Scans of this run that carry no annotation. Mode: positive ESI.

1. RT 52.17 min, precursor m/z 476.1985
strong (>30%): 142.068 228.120
medium (5-30%): 298.136 372.191 241.131 240.188 299.952 226.149 224.962 226.934 239.128 241.990 296.986 221.007 222.142 223.936 296.245 150.009

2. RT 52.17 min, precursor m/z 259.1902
strong (>30%): 99.010 54.904 217.174 56.893 111.002 129.060 175.131 122.906 117.094 202.887 80.961
medium (5-30%): 109.088 189.221 157.015 73.089 144.890 243.928 106.924

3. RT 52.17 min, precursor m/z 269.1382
strong (>30%): 99.046 100.108
medium (5-30%): 158.078 71.015 57.027
weak (<5%): 228.053

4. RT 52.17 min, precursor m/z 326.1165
strong (>30%): 242.007
medium (5-30%): 58.975 283.958 56.985
weak (<5%): 71.021 183.029 89.060 88.081 121.139

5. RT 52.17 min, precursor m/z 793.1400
strong (>30%): 582.156 497.817 80.946 98.076 588.740 462.759 88.056 652.508 706.729 650.318 122.935 550.077 536.537 316.385 566.832 733.065 567.158
medium (5-30%): 436.746

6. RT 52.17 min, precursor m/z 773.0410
strong (>30%): 239.134 507.993 712.973 511.761 466.009 221.061 225.014 539.789 575.909
medium (5-30%): 226.020 423.998 240.134 423.688 299.992 295.093 353.700 370.252 480.689

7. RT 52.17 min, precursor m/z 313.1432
strong (>30%): 203.065 226.107 91.020 54.946 139.104 149.103 81.100 56.984 225.119 92.055 185.076 97.088 71.086 226.970
medium (5-30%): 82.004 149.972 88.091 68.998

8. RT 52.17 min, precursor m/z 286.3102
strong (>30%): 56.943 71.021 270.078
medium (5-30%): 226.182 83.086 88.005 143.068 141.953 84.991 145.124 240.956 68.984 244.183 54.993 139.056 186.044 85.971 121.122

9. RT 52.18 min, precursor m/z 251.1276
strong (>30%): 58.907
medium (5-30%): 148.990 98.973 56.899 95.057 153.039 233.143 120.037 175.166
weak (<5%): 105.090 223.121 135.171 187.129

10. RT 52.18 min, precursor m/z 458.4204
strong (>30%): 102.105 127.117 203.256 308.150 358.748 198.935 181.034 403.000
medium (5-30%): 315.037 165.065 441.247 177.056 123.000 157.106 193.840 202.934 395.313 380.072

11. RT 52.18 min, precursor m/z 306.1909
strong (>30%): 99.078 88.101
medium (5-30%): 73.095 143.031 111.101 113.039 260.231 250.045
weak (<5%): 107.048 208.247 121.837 157.979 126.152 174.058 194.966 218.117 164.089 66.939

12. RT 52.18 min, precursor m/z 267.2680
strong (>30%): 57.035 98.879
medium (5-30%): 97.116 69.057 150.940 95.115 121.072 111.071 165.047 100.952 85.076 137.057 109.087 193.064 123.103 249.116 154.940 149.103

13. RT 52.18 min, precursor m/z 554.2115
strong (>30%): 385.783 427.907 469.848 357.753 384.924
medium (5-30%): 511.906 427.007 453.299 223.052 240.968 227.050 355.143 468.799 238.952 225.071 371.343
weak (<5%): 299.034 357.065

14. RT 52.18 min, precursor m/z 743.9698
strong (>30%): 184.041 514.885 542.027 581.717 499.776 595.984 287.282
medium (5-30%): 102.109 84.965 415.891 623.795 414.963 455.861 624.213 608.337 518.063 500.148 429.733

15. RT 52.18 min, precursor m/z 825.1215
strong (>30%): 101.988 551.624 553.875
medium (5-30%): 484.974 478.243 512.684 442.803 571.971 768.776 525.336 648.630 265.039 511.791 525.686 523.125 123.056 684.518 353.166

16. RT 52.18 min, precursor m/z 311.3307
strong (>30%): 238.981 221.082 225.009
medium (5-30%): 91.050 72.979 57.038 71.034
weak (<5%): 111.004 227.043 85.118 83.104 223.018

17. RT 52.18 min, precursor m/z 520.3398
strong (>30%): 102.094
medium (5-30%): 183.966 104.086 502.319 300.140
weak (<5%): 485.504 299.315 149.078

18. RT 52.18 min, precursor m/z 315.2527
strong (>30%): 56.992 71.063 215.960 139.165 97.126 81.077 91.937 121.116 101.977 149.032 260.255 204.248 90.979 227.133 257.090
medium (5-30%): 101.105 122.078 84.083

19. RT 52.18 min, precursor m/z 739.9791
strong (>30%): 184.053 493.839 101.994 397.812 299.098 508.992 535.961
medium (5-30%): 185.082 465.823 467.289 617.749 576.048 535.630 424.880 600.477 466.874 694.092 373.006

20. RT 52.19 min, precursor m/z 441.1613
strong (>30%): 99.055 352.084
medium (5-30%): 370.911 357.046
weak (<5%): 398.759 354.805 123.123

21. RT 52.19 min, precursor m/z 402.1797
strong (>30%): 227.002 297.126 224.950 223.059 241.163 149.046 221.103 239.121
medium (5-30%): 225.993 301.098 299.193 99.057 314.974 295.166 169.067 167.045 72.998 240.155

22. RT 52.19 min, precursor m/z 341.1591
strong (>30%): 73.059 91.078 99.073 56.991 100.070
medium (5-30%): 91.962 73.975 326.185 102.097 69.034 83.058 54.928 71.038 97.115 248.002 289.137 250.293 240.960

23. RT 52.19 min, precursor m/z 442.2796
strong (>30%): 102.034 99.053 58.931 100.065
medium (5-30%): 353.284 116.941 425.128 175.044 60.012 159.039 240.736 184.138 352.918 275.987 258.872 337.937 161.015 352.219

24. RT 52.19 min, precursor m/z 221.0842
strong (>30%): 148.965
medium (5-30%): 91.083 73.005 93.003 75.027 177.016 209.054
weak (<5%): 121.046 94.978 56.936

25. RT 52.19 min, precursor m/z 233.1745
strong (>30%): 56.906 68.971 215.219 177.122 94.973 121.098 59.054 134.995 109.029 70.986
medium (5-30%): 99.028 162.991 145.127 159.072 218.049 191.071 149.089 186.990

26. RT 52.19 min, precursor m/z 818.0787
strong (>30%): 553.923 538.970 552.815 483.920
medium (5-30%): 463.724 511.790 521.886 526.972 792.004 607.058 468.995 665.681 357.861 578.405 183.850 398.440 500.192 548.121

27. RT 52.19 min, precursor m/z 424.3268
strong (>30%): 99.025
medium (5-30%): 89.027 57.010 368.665 88.080 354.895 201.955 101.004
weak (<5%): 73.883 388.138 171.178 352.102 239.110 407.402 70.925 319.296 299.130

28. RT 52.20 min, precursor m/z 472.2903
strong (>30%): 88.105 472.285 231.040
medium (5-30%): 454.076 412.067 215.108 197.986 163.054 232.122 356.803 284.145 119.997 243.108 435.924 185.044 392.187 384.338 392.821

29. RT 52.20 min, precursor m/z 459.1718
strong (>30%): 226.011 299.995 238.967 166.936 221.070 148.995 299.156 239.951 167.944 225.139
medium (5-30%): 224.820 91.014 73.041 370.128 296.106 222.117 149.937 158.940

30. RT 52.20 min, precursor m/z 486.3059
strong (>30%): 88.014 102.084 59.995 58.976
medium (5-30%): 468.159 345.351 370.072 444.319 183.956 56.896 111.071 362.112 155.047 280.038 297.888 131.081 138.991 101.095

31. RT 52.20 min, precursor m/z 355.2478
strong (>30%): 87.016 59.022 88.085 96.996 103.059
medium (5-30%): 294.022 101.085 99.134 109.010 301.330 56.961 336.232 279.937 291.187 295.165 74.009 260.233 258.952

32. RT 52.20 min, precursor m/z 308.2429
strong (>30%): 101.029 58.967 157.061 248.033 72.949
medium (5-30%): 290.973 88.929 115.059 88.118 214.175 171.080 133.057 69.001 99.104 266.215 120.993 110.887 262.211

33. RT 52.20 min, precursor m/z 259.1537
strong (>30%): 122.945 128.965 161.034 101.088 146.973 217.080 54.898 71.039 175.172 105.051 69.020 56.966 121.163 177.041 87.029
medium (5-30%): 189.165 199.198 171.130

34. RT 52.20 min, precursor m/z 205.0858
strong (>30%): 149.848 132.925 177.838 159.968
medium (5-30%): 148.993 119.098 121.144 87.988 122.136 116.950 56.932 99.093 188.189 131.921 163.964 96.945 123.848 106.023

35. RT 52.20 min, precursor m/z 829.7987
strong (>30%): 570.567 184.026
medium (5-30%): 523.513 95.027 225.260
weak (<5%): 111.072

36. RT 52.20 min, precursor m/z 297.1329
strong (>30%): 228.079 226.079 227.002 98.989 57.001
medium (5-30%): 54.923 73.976 282.039 86.043 87.066 283.820 229.925 92.986 224.893 92.003 69.076 213.937 88.929

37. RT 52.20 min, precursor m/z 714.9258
strong (>30%): 509.949 383.756 467.852 513.884 425.500 425.858 482.931 440.846 578.079 563.750 541.841 510.350 355.969
medium (5-30%): 697.182 121.042 382.706 398.672 590.782

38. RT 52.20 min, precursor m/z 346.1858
strong (>30%): 98.996
medium (5-30%): 328.082 102.057 272.105 120.977 171.963 95.010 148.944 257.247 87.106 74.043 265.786 268.844 286.193 57.081 97.030 244.815 298.170

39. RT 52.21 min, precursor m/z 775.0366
strong (>30%): 509.977 715.053 467.813 425.925 578.004 483.040 541.964 513.768
medium (5-30%): 551.919 355.764 398.872 383.762 604.842 424.745 591.046 382.767 483.880 514.685

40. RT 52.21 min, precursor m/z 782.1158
strong (>30%): 184.053 88.124
medium (5-30%): 553.051 525.873
weak (<5%): 86.119 468.759

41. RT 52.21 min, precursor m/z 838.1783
strong (>30%): 102.044 552.837
medium (5-30%): 468.769 184.058 553.275 525.748 570.302 585.087 301.036 652.842 384.398 401.078 443.278 653.254 526.088 147.032 538.595 584.770

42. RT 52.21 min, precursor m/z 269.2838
strong (>30%): 99.066 54.935
medium (5-30%): 56.908 83.039 81.027
weak (<5%): 68.971 213.229

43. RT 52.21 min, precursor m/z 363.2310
strong (>30%): 102.136 148.983
medium (5-30%): 56.998 251.041

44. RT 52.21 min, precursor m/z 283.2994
strong (>30%): 142.139 88.071
medium (5-30%): 54.895

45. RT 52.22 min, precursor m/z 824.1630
strong (>30%): 553.038 102.139 184.001 584.982
medium (5-30%): 525.984 510.929 426.718 564.565 468.862 552.550 550.435 558.006 400.332 584.041 424.848 241.112 535.106 534.613

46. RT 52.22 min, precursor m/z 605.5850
strong (>30%): 346.290 299.278 570.595 109.106 80.981
medium (5-30%): 265.296 135.097 94.994 85.119 70.969 68.982 123.025 82.972 563.815 97.076 264.310 66.976 121.014

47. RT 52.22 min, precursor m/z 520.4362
strong (>30%): 102.125 184.055
medium (5-30%): 104.103 88.098
weak (<5%): 264.092 300.113 298.838 502.250

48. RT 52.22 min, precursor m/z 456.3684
strong (>30%): 102.137
medium (5-30%): 74.095 88.058 358.946 384.767
weak (<5%): 400.665 357.054 231.138 438.449 71.083 58.972 84.081 396.036 234.204 232.123 411.217

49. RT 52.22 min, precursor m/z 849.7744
strong (>30%): 576.582 550.574 578.534 577.367 575.668
medium (5-30%): 552.553 550.105 549.535 183.985 81.035 604.642 95.002 568.398 548.981 564.874 191.105 758.197 109.125

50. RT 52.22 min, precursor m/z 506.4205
strong (>30%): 88.097
medium (5-30%): 102.070
weak (<5%): 143.031 489.918 201.851

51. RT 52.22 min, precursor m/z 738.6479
strong (>30%): 184.038
medium (5-30%): 102.103 184.993 703.088
weak (<5%): 510.903

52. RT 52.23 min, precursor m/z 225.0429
strong (>30%): 54.966 83.099
medium (5-30%): 72.965
weak (<5%): 56.968

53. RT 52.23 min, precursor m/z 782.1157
strong (>30%): 184.035
medium (5-30%): 88.104 185.035 553.758 585.914 469.829 554.085 526.818 427.794
weak (<5%): 600.609 511.997 552.927 86.075 584.864 527.344

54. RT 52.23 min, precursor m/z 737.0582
strong (>30%): 102.102 552.971 510.966 468.964
medium (5-30%): 584.999 426.755 525.731 88.098 384.940 103.058 526.211 441.762 737.054 356.682 442.188 658.946 553.438 619.797

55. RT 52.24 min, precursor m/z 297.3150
strong (>30%): 226.975 225.028 54.974
medium (5-30%): 73.018 91.065 56.951 69.012 226.085 229.017 84.988 281.125 283.005 83.011 96.990 75.057 71.039 283.309 133.031

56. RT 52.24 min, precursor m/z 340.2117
strong (>30%): 56.972 220.991 100.107 249.118 97.036
medium (5-30%): 59.007 149.184 54.979 69.021 165.005 151.195 237.967 193.029 210.169 267.254 236.111 120.874 208.938

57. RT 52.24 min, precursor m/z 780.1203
strong (>30%): 513.905 581.961 88.021 517.762 423.835 609.044 516.836 512.809 549.923 514.370 483.029
medium (5-30%): 486.756 546.047 429.502 471.766 524.705 387.117 470.433

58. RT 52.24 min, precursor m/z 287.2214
strong (>30%): 99.029 111.118
medium (5-30%): 68.999 54.918 160.935 108.997 124.976 81.073 97.049 133.044 123.128 72.998 147.086 269.199 162.882 62.922 227.139 270.859

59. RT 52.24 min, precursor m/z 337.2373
strong (>30%): 337.241 249.113 221.108 57.004 277.322 87.065 83.084
medium (5-30%): 193.170 95.094 231.277 80.923 217.177 89.108 111.082 231.751 159.066 58.981 175.027

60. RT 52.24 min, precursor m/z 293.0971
strong (>30%): 100.998 123.013
medium (5-30%): 149.006 58.980 251.053 56.959 247.083 275.199 108.940 237.151 83.053 197.161 146.939 121.067 173.038 95.037 196.817 162.925

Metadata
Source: Homo sapiens
MS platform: Orbitrap Eclipse
Method: MS/MS in quadrupole linear ion trap
Material: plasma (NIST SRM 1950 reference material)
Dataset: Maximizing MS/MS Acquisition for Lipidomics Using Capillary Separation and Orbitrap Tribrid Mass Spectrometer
